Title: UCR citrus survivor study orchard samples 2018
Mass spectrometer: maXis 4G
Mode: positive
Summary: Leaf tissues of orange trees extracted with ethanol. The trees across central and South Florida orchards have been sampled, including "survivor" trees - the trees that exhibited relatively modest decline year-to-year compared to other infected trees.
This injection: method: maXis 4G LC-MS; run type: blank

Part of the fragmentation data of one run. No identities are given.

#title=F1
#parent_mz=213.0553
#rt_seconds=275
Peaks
213.0564   1.00
125.9858   0.39
148.0492   0.36
179.1069   0.21
170.1260   0.19
179.0467   0.19
188.0659   0.19
143.9941   0.18
152.0324   0.18
158.0646   0.18
END

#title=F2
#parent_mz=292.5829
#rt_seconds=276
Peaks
251.0680   1.00
269.0796   0.17
252.0722   0.11
270.0795   0.06
251.0260   0.06
290.0814   0.04
229.0886   0.03
END

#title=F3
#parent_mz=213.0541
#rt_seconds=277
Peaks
213.0555   1.00
152.0333   0.32
191.0651   0.18
161.0361   0.17
170.0434   0.16
152.9839   0.16
186.0696   0.15
127.1091   0.14
144.0045   0.12
159.8420   0.12
END

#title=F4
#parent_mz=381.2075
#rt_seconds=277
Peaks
313.1429   1.00
371.1062   0.60
266.0700   0.54
314.1497   0.38
271.0922   0.30
229.0852   0.15
215.0401   0.11
303.0544   0.10
258.0974   0.08
245.1134   0.08
END

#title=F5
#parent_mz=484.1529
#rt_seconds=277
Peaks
259.0979   1.00
229.0853   0.33
229.0475   0.19
379.1165   0.15
243.1041   0.14
244.0714   0.13
189.0535   0.12
273.0775   0.11
245.1161   0.09
253.0713   0.09
END

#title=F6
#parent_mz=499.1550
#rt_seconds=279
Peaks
259.0941   1.00
260.0967   0.37
269.1057   0.31
268.0994   0.30
229.0860   0.25
227.0697   0.21
243.1027   0.21
267.1028   0.20
394.1159   0.19
290.0838   0.18
END

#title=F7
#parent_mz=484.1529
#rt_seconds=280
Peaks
259.0979   1.00
229.0865   0.29
189.0547   0.14
217.0471   0.12
252.0738   0.12
266.0674   0.10
251.0690   0.10
243.1032   0.10
260.0991   0.10
229.0469   0.08
END

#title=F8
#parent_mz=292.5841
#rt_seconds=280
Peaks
251.0690   1.00
269.0780   0.23
252.0722   0.11
229.0861   0.03
270.0990   0.03
211.0007   0.02
END

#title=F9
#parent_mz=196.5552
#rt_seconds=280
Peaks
170.0401   1.00
161.0361   0.88
152.0316   0.42
179.0470   0.36
182.0515   0.30
143.0272   0.30
193.0576   0.24
134.0188   0.20
106.0272   0.12
167.0360   0.10
END

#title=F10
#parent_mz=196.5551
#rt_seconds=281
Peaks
170.0420   1.00
193.0600   0.53
161.0359   0.44
152.0306   0.35
179.0470   0.28
143.0280   0.25
155.0888   0.24
182.0535   0.20
162.0357   0.14
168.0568   0.14
END

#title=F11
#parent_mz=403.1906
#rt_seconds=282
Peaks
371.1031   1.00
80.9462   0.90
403.1851   0.81
229.0820   0.37
266.0676   0.37
335.1341   0.35
401.1767   0.32
337.0223   0.27
299.1377   0.24
336.1248   0.22
END

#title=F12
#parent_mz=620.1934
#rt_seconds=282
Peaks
351.0251   1.00
401.1124   0.93
266.0695   0.83
265.0818   0.76
386.0991   0.74
107.0814   0.68
384.1169   0.68
333.0628   0.65
399.1448   0.65
257.0649   0.63
END

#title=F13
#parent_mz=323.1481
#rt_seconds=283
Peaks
281.0795   1.00
323.1446   0.29
299.0884   0.26
282.0821   0.18
290.0794   0.12
241.0471   0.07
283.0845   0.05
271.0852   0.05
191.0637   0.05
202.0652   0.05
END

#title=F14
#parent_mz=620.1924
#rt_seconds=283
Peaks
281.0742   1.00
183.0800   0.93
303.0563   0.90
377.1010   0.84
229.0889   0.80
401.1119   0.80
491.1555   0.76
305.9583   0.70
485.1790   0.69
400.1587   0.66
END

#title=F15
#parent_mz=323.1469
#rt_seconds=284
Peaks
281.0797   1.00
323.1433   0.33
299.0928   0.19
282.0878   0.15
241.0515   0.12
183.0802   0.12
290.0766   0.12
255.0626   0.09
239.0669   0.09
259.0775   0.09
END

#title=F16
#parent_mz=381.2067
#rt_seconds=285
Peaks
313.1415   1.00
371.1018   0.78
362.0999   0.24
257.0818   0.22
266.0695   0.21
314.1427   0.20
251.0691   0.19
183.0793   0.19
192.9995   0.17
283.0735   0.16
END

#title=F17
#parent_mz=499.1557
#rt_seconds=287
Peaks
259.0967   1.00
243.1025   0.43
267.0962   0.30
385.0887   0.30
384.1057   0.26
229.0853   0.24
252.0761   0.23
268.1006   0.23
385.1244   0.22
394.1158   0.22
END

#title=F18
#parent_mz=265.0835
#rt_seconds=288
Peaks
265.0807   1.00
141.0212   0.17
179.0202   0.13
129.0981   0.12
168.0489   0.11
257.1466   0.11
177.0421   0.10
248.0546   0.10
177.1212   0.09
202.0718   0.09
END

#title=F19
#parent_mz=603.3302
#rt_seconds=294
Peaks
345.2409   1.00
243.1729   0.30
349.1420   0.29
346.2453   0.19
125.0562   0.17
81.0318   0.17
386.1123   0.11
281.0798   0.07
350.1398   0.06
491.1357   0.05
END

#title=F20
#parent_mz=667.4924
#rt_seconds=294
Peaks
345.2395   1.00
346.2454   0.28
349.1414   0.22
243.1709   0.18
81.0294   0.15
135.1167   0.11
244.1778   0.09
125.0585   0.09
203.1782   0.06
347.2456   0.05
END

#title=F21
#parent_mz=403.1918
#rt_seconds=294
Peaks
403.1914   1.00
371.0992   0.70
80.9483   0.62
335.1270   0.53
257.0767   0.32
131.0006   0.31
334.1201   0.27
363.2262   0.26
248.0576   0.24
363.0841   0.24
END

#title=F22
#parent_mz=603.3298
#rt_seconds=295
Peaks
345.2395   1.00
243.1719   0.78
349.1428   0.64
125.0573   0.42
81.0305   0.31
346.2462   0.30
386.1136   0.28
244.1811   0.15
281.0836   0.14
203.1777   0.13
END

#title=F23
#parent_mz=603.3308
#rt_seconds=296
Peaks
345.2402   1.00
349.1440   0.44
243.1734   0.36
125.0573   0.29
346.2434   0.29
81.0300   0.24
281.0811   0.18
386.1117   0.17
491.1427   0.13
143.0666   0.09
END

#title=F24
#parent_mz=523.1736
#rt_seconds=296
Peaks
265.0848   1.00
281.0778   0.46
267.0978   0.31
299.0931   0.19
266.0876   0.12
229.0877   0.10
282.0843   0.06
410.1149   0.05
399.0576   0.04
283.0870   0.04
END

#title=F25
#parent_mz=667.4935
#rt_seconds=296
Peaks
345.2406   1.00
243.1747   0.35
349.1387   0.26
125.0561   0.18
346.2494   0.18
163.1474   0.12
229.0797   0.08
147.1182   0.06
317.3411   0.05
462.0841   0.05
END

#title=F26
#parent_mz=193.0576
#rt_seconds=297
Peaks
170.0401   1.00
161.0352   0.99
135.0432   0.81
179.0495   0.78
143.0254   0.67
193.0602   0.65
152.0321   0.52
183.0793   0.52
169.0646   0.38
182.0316   0.28
END

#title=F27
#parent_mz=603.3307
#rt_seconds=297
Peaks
345.2422   1.00
349.1445   0.58
346.2448   0.32
243.1724   0.31
81.0316   0.25
125.0578   0.24
281.0767   0.18
350.1445   0.14
386.1118   0.13
244.1727   0.08
END

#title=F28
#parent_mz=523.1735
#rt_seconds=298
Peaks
281.0793   1.00
265.0844   0.96
266.0901   0.36
267.0988   0.33
299.0868   0.30
259.0993   0.16
283.0927   0.09
285.1176   0.09
163.1450   0.08
300.0907   0.06
END

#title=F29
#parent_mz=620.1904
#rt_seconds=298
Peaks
386.1148   1.00
163.1481   0.80
213.0497   0.74
287.0743   0.53
401.1112   0.52
361.2419   0.49
379.2455   0.49
453.1777   0.49
506.1475   0.48
288.0829   0.47
END

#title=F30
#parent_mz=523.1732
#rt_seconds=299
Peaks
265.0841   1.00
281.0786   0.48
266.0893   0.23
267.0973   0.16
299.0897   0.10
285.1095   0.05
405.1197   0.05
268.1010   0.05
259.0972   0.04
520.1357   0.04
END

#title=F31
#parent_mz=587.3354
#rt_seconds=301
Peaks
345.2392   1.00
371.1071   0.34
349.1415   0.28
243.1756   0.23
81.0296   0.20
265.0871   0.19
125.0584   0.18
476.1378   0.16
327.1548   0.14
346.2376   0.13
END

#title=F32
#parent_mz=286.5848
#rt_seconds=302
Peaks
229.0865   1.00
275.0741   1.00
266.0732   0.85
248.0584   0.22
230.0857   0.22
257.0692   0.21
187.0384   0.20
211.0762   0.19
236.0937   0.18
265.0812   0.17
END

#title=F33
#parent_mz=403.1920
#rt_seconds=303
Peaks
371.1065   1.00
403.1922   0.77
275.0751   0.43
335.1217   0.42
175.0357   0.40
82.9440   0.39
133.1024   0.30
259.0593   0.30
279.0477   0.29
177.0175   0.27
END

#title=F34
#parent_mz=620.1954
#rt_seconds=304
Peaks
285.0438   1.00
394.1223   0.96
401.1129   0.86
499.1430   0.78
506.6634   0.78
229.0857   0.77
388.1505   0.75
153.0202   0.71
275.9044   0.61
376.1119   0.58
END

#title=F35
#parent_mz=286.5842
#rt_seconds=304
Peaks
229.0864   1.00
275.0766   0.93
266.0716   0.88
189.0534   0.34
187.0373   0.32
274.0873   0.31
105.0280   0.27
155.0838   0.24
283.0791   0.23
285.0475   0.22
END

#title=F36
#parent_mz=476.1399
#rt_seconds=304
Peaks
251.0686   1.00
229.0867   0.26
269.0796   0.22
252.0723   0.08
245.1201   0.07
371.1035   0.07
230.0880   0.03
245.0765   0.03
270.0863   0.03
END

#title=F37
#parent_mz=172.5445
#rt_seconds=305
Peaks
161.0363   1.00
132.0032   0.98
150.0162   0.76
88.0113   0.54
154.1293   0.45
147.0457   0.43
104.0085   0.42
87.0987   0.33
152.0284   0.32
160.0453   0.32
END

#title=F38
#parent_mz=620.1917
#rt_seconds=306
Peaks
401.1096   1.00
229.0870   0.80
393.1216   0.78
393.2928   0.72
506.6537   0.67
281.0813   0.61
273.0944   0.56
395.1115   0.56
386.1155   0.47
199.0733   0.46
END

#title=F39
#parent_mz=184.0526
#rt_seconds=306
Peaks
170.0437   1.00
152.0307   0.88
182.0575   0.49
179.0491   0.35
159.9699   0.29
178.0612   0.29
97.9696   0.25
158.0659   0.20
161.1959   0.20
136.0284   0.19
END

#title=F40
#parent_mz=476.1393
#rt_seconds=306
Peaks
251.0688   1.00
229.0862   0.37
269.0779   0.30
245.1157   0.10
371.1006   0.10
252.0727   0.09
380.1045   0.07
230.0908   0.06
246.1244   0.04
213.0554   0.04
END

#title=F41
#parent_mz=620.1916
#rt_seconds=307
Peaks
361.2362   1.00
289.0882   0.62
362.0574   0.59
287.0901   0.58
549.1237   0.47
112.9925   0.46
362.2462   0.46
365.1297   0.42
279.0779   0.41
337.1346   0.41
END

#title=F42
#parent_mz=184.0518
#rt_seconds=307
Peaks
170.0451   1.00
152.0299   0.88
161.0336   0.73
143.0267   0.65
182.0488   0.64
134.0224   0.32
178.0520   0.32
113.9635   0.28
159.9656   0.28
179.0480   0.26
END

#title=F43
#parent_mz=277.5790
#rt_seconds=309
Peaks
275.0758   1.00
266.0707   0.83
229.0873   0.27
261.1089   0.25
214.0509   0.24
273.0710   0.24
213.0500   0.21
170.0415   0.19
163.0325   0.17
272.9049   0.17
END

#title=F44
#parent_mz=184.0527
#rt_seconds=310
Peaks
170.0404   1.00
161.0348   0.91
179.0459   0.85
182.0483   0.61
159.9709   0.52
152.0296   0.35
141.9608   0.27
178.0601   0.24
143.0247   0.24
146.9638   0.22
END

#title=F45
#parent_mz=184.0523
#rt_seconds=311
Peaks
161.0352   1.00
182.0474   0.81
170.0410   0.62
152.0277   0.52
147.1241   0.38
173.0454   0.35
84.9584   0.34
148.0723   0.30
89.9607   0.28
165.0161   0.26
END

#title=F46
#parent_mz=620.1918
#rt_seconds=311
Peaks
506.1515   1.00
401.1110   0.97
361.2291   0.90
393.3043   0.80
259.0959   0.77
229.0846   0.73
295.1542   0.73
281.0750   0.70
377.1320   0.61
303.0733   0.48
END

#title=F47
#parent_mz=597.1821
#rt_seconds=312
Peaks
379.1174   1.00
371.1035   0.81
369.1099   0.65
350.1457   0.62
349.1401   0.54
476.1407   0.53
229.0797   0.37
378.1123   0.36
282.0845   0.35
274.0865   0.31
END

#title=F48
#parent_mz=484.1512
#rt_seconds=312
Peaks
259.0967   1.00
229.0862   0.26
253.0744   0.19
260.0999   0.16
243.0988   0.10
369.1044   0.10
245.1178   0.09
229.0468   0.08
189.0565   0.08
378.1139   0.08
END

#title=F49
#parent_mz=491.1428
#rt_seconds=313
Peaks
265.0830   1.00
251.0696   0.18
267.0981   0.16
229.0875   0.10
259.0952   0.08
243.1009   0.07
260.1007   0.06
386.1123   0.06
266.0836   0.06
269.0776   0.05
END

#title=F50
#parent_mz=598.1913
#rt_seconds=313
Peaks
243.1716   1.00
345.2392   0.99
378.1204   0.56
266.0701   0.44
275.0744   0.43
273.0770   0.38
371.1130   0.38
255.0670   0.33
370.1112   0.32
229.0853   0.32
END

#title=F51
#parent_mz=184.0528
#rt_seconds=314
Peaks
161.0359   1.00
170.0405   0.82
182.0491   0.82
179.0489   0.60
159.9665   0.53
152.0296   0.43
143.0241   0.39
141.9561   0.32
156.1381   0.28
125.0627   0.27
END

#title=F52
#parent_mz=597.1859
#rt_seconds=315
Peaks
369.1043   1.00
350.1442   0.64
273.0795   0.47
379.1198   0.47
387.1141   0.41
275.0770   0.39
484.6534   0.36
429.1348   0.31
303.0558   0.31
349.1556   0.30
END

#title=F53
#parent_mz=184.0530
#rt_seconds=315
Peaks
170.0427   1.00
141.9588   0.79
161.0359   0.46
155.0728   0.37
179.0460   0.26
178.0553   0.25
173.0692   0.23
182.0551   0.23
162.9740   0.20
137.0613   0.17
END

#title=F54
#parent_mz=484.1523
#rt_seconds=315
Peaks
259.0957   1.00
229.0858   0.33
229.0483   0.27
253.0738   0.18
243.1045   0.18
252.0739   0.17
189.0530   0.16
369.1068   0.13
260.0991   0.12
379.1208   0.11
END

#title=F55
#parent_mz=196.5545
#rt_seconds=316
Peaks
161.0354   1.00
170.0413   0.98
152.0308   0.87
179.0466   0.75
143.0247   0.41
184.0540   0.30
182.0516   0.25
155.0890   0.22
157.0655   0.22
134.0190   0.18
END

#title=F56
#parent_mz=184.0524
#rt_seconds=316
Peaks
170.0388   1.00
182.0483   0.71
161.0364   0.68
133.0475   0.48
169.0652   0.35
129.0734   0.31
178.0552   0.29
173.0435   0.28
123.0793   0.26
164.0431   0.25
END

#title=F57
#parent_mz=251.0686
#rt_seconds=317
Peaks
251.0683   1.00
111.0763   0.02
123.0818   0.02
175.0374   0.02
149.0234   0.02
210.9478   0.02
98.9733   0.01
105.0335   0.01
228.9159   0.01
195.1045   0.01
END

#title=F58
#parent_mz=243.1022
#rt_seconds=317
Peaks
243.1035   1.00
189.0542   0.67
131.0487   0.33
201.0561   0.20
187.0394   0.19
159.0454   0.15
175.0399   0.13
173.0625   0.10
213.0560   0.09
185.0610   0.07
END

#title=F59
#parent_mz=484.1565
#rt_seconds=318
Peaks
259.0963   1.00
229.0865   0.33
243.1025   0.18
260.1005   0.16
369.1021   0.11
379.1238   0.11
227.0652   0.10
273.0811   0.09
230.0917   0.09
270.0791   0.07
END

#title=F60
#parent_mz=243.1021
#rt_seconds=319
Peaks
243.1030   1.00
189.0541   0.52
131.0493   0.37
187.0389   0.21
201.0562   0.19
213.0553   0.14
159.0455   0.11
173.0626   0.11
175.0378   0.11
190.0575   0.11
END
